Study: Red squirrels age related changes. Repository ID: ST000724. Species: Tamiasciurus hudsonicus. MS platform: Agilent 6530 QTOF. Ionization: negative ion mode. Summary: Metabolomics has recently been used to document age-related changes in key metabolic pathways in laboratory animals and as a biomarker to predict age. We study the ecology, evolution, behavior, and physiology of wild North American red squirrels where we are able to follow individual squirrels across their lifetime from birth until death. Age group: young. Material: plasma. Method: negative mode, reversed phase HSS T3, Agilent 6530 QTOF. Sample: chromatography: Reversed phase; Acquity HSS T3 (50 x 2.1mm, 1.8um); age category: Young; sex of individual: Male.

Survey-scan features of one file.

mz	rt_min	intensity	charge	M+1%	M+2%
130.948	13.51	1.7e3	-	-	-
136.863	13.53	1.0e3	-	-	-
170.870	13.54	1.1e3	-	-	-
401.210	13.55	3.7e3	1	27	36
219.847	13.55	1.5e3	-	-	-
269.839	13.55	1.1e3	-	-	-
411.239	13.56	4.9e3	1	23	-
267.849	13.56	1.1e3	-	-	-
530.279	13.57	1.5e3	-	-	-
229.144	13.59	3.3e3	1	20	-
422.182	13.59	1.6e3	-	-	-
405.192	13.60	4.1e3	1	33	-
265.851	13.60	1.3e3	-	-	-
217.864	13.61	1.0e3	-	-	-
387.201	13.62	2.1e3	1	22	-
207.050	13.64	1.1e3	-	-	-
169.087	13.66	1.3e3	-	-	-
327.141	13.66	1.2e3	-	-	-
513.271	13.66	1.7e3	1	32	-
327.145	13.66	1.2e3	-	-	-
146.937	13.66	1.1e3	-	-	-
219.847	13.67	1.5e3	-	-	-
146.941	13.68	1.2e3	-	-	-
199.134	13.69	1.1e3	-	-	-
359.170	13.71	1.2e3	-	-	-
309.902	13.71	1.2e3	-	-	-
311.900	13.71	1.1e3	-	-	-
130.947	13.73	1.7e3	-	-	-
185.118	13.74	3.3e3	-	-	-
207.049	13.74	1.2e3	-	-	-
387.202	13.81	1.7e3	1	26	-
242.945	13.85	1.8e3	-	-	-
209.834	13.85	1.4e3	-	-	-
146.944	13.85	1.1e3	-	-	-
291.155	13.86	1.2e3	-	-	-
290.143	13.87	3.7e3	-	-	-
146.938	13.89	1.1e3	-	-	-
236.078	13.90	5.4e3	1	17	15
385.186	13.91	1.4e3	1	30	-
188.112	13.92	1.2e3	-	-	-
513.271	14.01	2.1e3	1	27	-
263.071	14.01	1.1e3	-	-	-
411.089	14.01	1.1e3	-	-	-
331.191	14.02	1.1e3	-	-	-
424.198	14.03	3.4e3	1	30	10
493.155	14.03	1.4e3	-	-	-
493.151	14.05	1.1e3	-	-	-
371.131	14.08	2.2e3	-	-	-
493.244	14.11	4.5e3	1	31	-
146.940	14.11	1.1e3	-	-	-
207.050	14.12	1.1e3	-	-	-
269.838	14.12	1.1e3	-	-	-
164.834	14.13	1.0e3	-	-	-
157.086	14.16	2.2e3	-	-	-
290.144	14.19	2.1e3	-	-	-
259.816	14.20	1.1e3	-	-	-
146.942	14.20	1.0e3	-	-	-
207.051	14.21	1.2e3	-	-	-
146.936	14.24	1.0e3	-	-	-
219.847	14.25	1.7e3	-	-	-
269.841	14.26	1.4e3	-	-	-
209.835	14.26	1.2e3	-	-	-
359.172	14.30	4.3e3	1	20	-
207.929	14.33	1.5e3	-	-	-
514.286	14.34	1.8e3	1	31	-
343.140	14.35	3.1e3	1	23	-
228.160	14.36	1.8e3	-	-	-
667.332	14.36	2.0e3	1	45	-
689.302	14.37	1.3e3	1	33	-
170.869	14.39	1.1e3	-	-	-
351.217	14.40	1.7e3	-	-	-
383.206	14.43	1.1e3	-	-	-
242.945	14.44	1.7e3	-	-	-
521.237	14.46	1.0e3	-	-	-
217.865	14.46	1.3e3	-	-	-
235.925	14.46	1.1e3	-	-	-
173.117	14.47	1.4e3	-	-	-
252.073	14.48	1.2e3	-	-	-
514.284	14.50	2.0e3	-	-	-
515.287	14.51	1.7e3	1	31	-
146.941	14.52	1.3e3	-	-	-
377.197	14.59	1.4e3	-	-	-
347.186	14.59	1.3e3	-	-	-
465.177	14.63	1.6e3	1	31	-
221.843	14.64	1.2e3	-	-	-
425.182	14.66	1.4e3	1	26	-
229.144	14.66	1.2e3	-	-	-
519.186	14.68	2.0e3	1	30	-
239.129	14.69	1.1e3	-	-	-
221.842	14.70	1.1e3	-	-	-
452.200	14.71	5.0e3	1	25	-
289.068	14.81	1.1e3	-	-	-
452.200	14.83	2.3e3	-	-	-
511.255	14.85	2.3e3	1	30	-
441.176	14.86	9.9e2	-	-	-
653.354	14.88	2.9e3	1	45	-
219.849	14.89	1.4e3	-	-	-
207.050	14.92	1.2e3	-	-	-
514.284	14.93	2.1e3	-	-	-
425.182	14.93	1.4e3	-	-	-
267.848	14.97	1.2e3	-	-	-
146.942	14.98	1.2e3	-	-	-
467.191	14.99	2.7e3	1	26	-
248.961	14.99	1.4e3	-	-	-
179.054	15.00	1.0e3	-	-	-
145.930	15.03	1.0e3	-	-	-
511.255	15.04	2.6e3	1	34	14
383.114	15.06	2.0e3	1	32	-
253.143	15.07	1.1e3	-	-	-
215.128	15.09	4.1e3	1	17	-
413.164	15.09	1.4e3	-	-	-
513.271	15.13	1.4e3	1	42	-
361.202	15.16	1.1e3	-	-	-
207.930	15.16	1.4e3	-	-	-
144.923	15.16	1.2e3	-	-	-
205.839	15.17	4.6e3	-	-	-
271.835	15.17	1.3e3	-	-	-
221.844	15.18	1.5e3	-	-	-
201.889	15.18	1.1e3	-	-	-
119.907	15.19	1.0e3	-	-	-
255.822	15.20	4.0e3	-	-	-
219.847	15.20	2.3e3	-	-	-
146.936	15.20	1.2e3	-	-	-
160.841	15.21	4.4e3	-	-	-
257.819	15.21	3.2e3	-	-	-
287.103	15.21	2.4e3	1	24	-
265.851	15.21	1.8e3	-	-	-
359.102	15.21	1.6e3	1	20	-
233.862	15.21	1.2e3	-	-	-
281.862	15.21	1.0e3	-	-	-
365.120	15.21	2.3e3	1	19	-
164.835	15.21	1.3e3	-	-	-
345.168	15.22	3.4e3	1	25	-
129.092	15.22	1.9e3	-	-	-
259.816	15.22	1.2e3	-	-	-
217.865	15.23	1.6e3	-	-	-
267.848	15.23	1.3e3	-	-	-
265.121	15.23	1.1e3	-	-	-
279.867	15.23	1.1e3	-	-	-
251.096	15.24	3.7e3	-	-	-
359.185	15.24	1.6e3	1	29	-
170.870	15.24	1.1e3	-	-	-
221.841	15.25	1.4e3	-	-	-
134.890	15.25	1.2e3	-	-	-
242.949	15.26	1.3e3	-	-	-
221.118	15.27	5.8e3	1	18	-
509.239	15.27	2.7e3	1	38	-
187.133	15.27	1.8e3	-	-	-
187.135	15.29	1.7e3	-	-	-
193.096	15.30	3.8e3	-	-	-
441.177	15.30	2.0e3	1	20	-
291.160	15.31	1.8e3	-	-	-
242.944	15.33	1.6e3	-	-	-
329.160	15.36	1.5e3	-	-	-
144.925	15.36	1.1e3	-	-	-
207.051	15.37	1.2e3	-	-	-
110.977	15.39	1.1e3	-	-	-
409.222	15.45	1.0e3	-	-	-
199.133	15.46	1.8e3	-	-	-
510.253	15.48	3.3e3	1	42	26
521.201	15.49	1.9e3	1	27	-
179.055	15.49	1.0e3	-	-	-
190.928	15.51	2.3e3	-	-	-
269.139	15.51	2.1e3	1	17	-
207.100	15.51	1.2e3	-	-	-
531.224	15.52	1.3e3	-	-	-
129.128	15.56	2.0e3	-	-	-
207.931	15.56	1.6e3	-	-	-
242.943	15.56	1.8e3	-	-	-
207.052	15.57	1.2e3	-	-	-
221.843	15.59	1.1e3	-	-	-
391.213	15.60	4.3e3	1	21	-
381.185	15.60	1.9e3	1	24	-
513.272	15.60	1.0e3	-	-	-
313.120	15.61	1.1e3	-	-	-
173.118	15.61	2.7e3	1	13	-
209.097	15.61	1.9e3	-	-	-
235.925	15.61	1.2e3	-	-	-
185.118	15.62	1.3e3	-	-	-
144.923	15.66	1.4e3	-	-	-
146.937	15.66	1.0e3	-	-	-
227.128	15.70	1.4e3	-	-	-
134.889	15.71	1.3e3	-	-	-
146.942	15.71	1.1e3	-	-	-
511.255	15.72	1.2e3	-	-	-
547.219	15.75	1.8e3	-	-	-
453.213	15.76	2.4e3	1	35	-
441.178	15.76	1.1e3	-	-	-
441.174	15.78	1.2e3	-	-	-
221.844	15.78	1.2e3	-	-	-
134.892	15.78	1.0e3	-	-	-
313.120	15.79	3.2e3	1	16	-
291.066	15.83	5.3e3	1	24	-
317.161	15.84	1.1e3	-	-	-
207.051	15.85	1.1e3	-	-	-
533.244	15.85	1.1e3	1	32	-
289.119	15.88	1.1e3	-	-	-
530.279	15.90	5.0e3	-	-	-
531.281	15.92	1.5e3	1	47	-
512.269	15.93	1.6e3	-	-	-
